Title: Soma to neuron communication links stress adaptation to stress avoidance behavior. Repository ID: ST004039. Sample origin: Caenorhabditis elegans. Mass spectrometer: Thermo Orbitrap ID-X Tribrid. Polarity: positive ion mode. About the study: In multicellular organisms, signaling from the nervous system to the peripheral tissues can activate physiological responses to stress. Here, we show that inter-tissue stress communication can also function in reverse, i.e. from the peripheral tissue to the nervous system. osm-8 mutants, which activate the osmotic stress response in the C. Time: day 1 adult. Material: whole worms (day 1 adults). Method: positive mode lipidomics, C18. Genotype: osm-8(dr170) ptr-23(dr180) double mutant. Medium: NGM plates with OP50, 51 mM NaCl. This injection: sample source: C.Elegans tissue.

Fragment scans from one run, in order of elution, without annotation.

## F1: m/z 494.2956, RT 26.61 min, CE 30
# Big peaks, 40-100%
108.7367	313.0274

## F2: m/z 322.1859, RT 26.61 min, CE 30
# Big peaks, 40-100%
83.9230	178.8972	240.7236	246.8060

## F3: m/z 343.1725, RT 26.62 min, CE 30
# Big peaks, 40-100%
59.0606	71.0302	73.9731	88.1120	103.8949	255.1198

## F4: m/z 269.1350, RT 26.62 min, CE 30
# Big peaks, 40-100%
104.9919
# Mid-size peaks, 10-40%
119.8823	123.0417	166.1947	186.9957	242.0857	269.1344

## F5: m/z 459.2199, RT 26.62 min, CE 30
# Big peaks, 40-100%
50.8826	54.4041	59.0604	64.9183	150.7368	160.6806	164.4126

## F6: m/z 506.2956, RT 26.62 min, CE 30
# Big peaks, 40-100%
62.8498	69.6975	79.8961	85.8161	88.1119	97.0644	122.5196	176.7178

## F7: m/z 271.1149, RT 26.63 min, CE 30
# Big peaks, 40-100%
117.9503	176.1005	197.0779	203.2506

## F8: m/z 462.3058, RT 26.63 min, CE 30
# Big peaks, 40-100%
88.1119	101.0598	123.0803	328.6559	333.3743	342.2764

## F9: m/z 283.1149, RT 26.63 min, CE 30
# Big peaks, 40-100%
102.9571	104.9922	283.1135

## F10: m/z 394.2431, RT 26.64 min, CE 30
# Big peaks, 40-100%
54.7459	72.8169

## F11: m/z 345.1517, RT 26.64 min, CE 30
# Big peaks, 40-100%
59.0602	104.9921	262.9827
# Mid-size peaks, 10-40%
116.8839

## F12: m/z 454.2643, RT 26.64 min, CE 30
# Big peaks, 40-100%
53.8541	60.3835	93.4671	101.0460	104.3760	261.9881	264.4590	322.7935
